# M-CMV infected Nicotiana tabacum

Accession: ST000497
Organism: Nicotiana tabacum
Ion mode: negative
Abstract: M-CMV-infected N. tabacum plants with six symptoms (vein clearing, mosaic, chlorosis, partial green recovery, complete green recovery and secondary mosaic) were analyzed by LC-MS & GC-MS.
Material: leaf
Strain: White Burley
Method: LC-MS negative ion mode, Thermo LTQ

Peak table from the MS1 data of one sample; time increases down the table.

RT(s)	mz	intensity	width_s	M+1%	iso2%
117	449.3	3.0e3	2	-	-
117	403.2	2.3e3	2	35	-
117	551.3	1.3e3	2	-	-
117	248.1	1.2e3	4	-	-
117	224.1	1.2e3	4	-	-
117	247.1	1.1e3	2	-	-
117	326.1	9.1e2	3	-	-
117	398.3	8.7e2	4	-	-
117	502.1	7.8e2	4	-	-
117	282.2	7.4e2	4	-	-
117	389.2	7.4e2	8	-	-
117	243.2	5.8e3	2	-	-
117	88.5	4.0e3	4	-	-
117	208.0	2.6e3	2	-	-
117	222.1	1.6e3	3	-	-
118	424.2	7.2e2	2	-	-
119	515.2	4.4e3	4	25	-
119	257.1	2.7e3	3	-	-
119	419.1	1.4e3	3	41	-
119	523.2	1.0e3	2	55	-
119	250.1	1.0e3	12	-	-
119	250.9	2.1e3	13	-	-
119	359.2	1.6e3	2	-	-
119	331.2	1.2e3	3	-	-
119	445.1	7.3e2	4	-	-
120	265.2	2.8e3	4	-	-
120	250.4	2.0e3	21	-	-
120	266.1	1.9e3	3	-	-
120	287.1	1.2e3	3	-	-
120	387.2	1.2e3	3	-	-
120	504.3	2.5e3	3	29	21
120	86.4	1.1e3	4	-	-
121	431.3	2.7e3	2	37	-
121	739.0	2.4e3	3	63	-
121	635.5	9.7e2	4	36	-
121	377.3	8.3e2	2	-	-
121	309.1	4.8e3	2	23	-
121	401.2	4.7e3	2	13	-
121	120.1	2.6e3	3	-	-
121	481.3	2.5e3	2	32	12
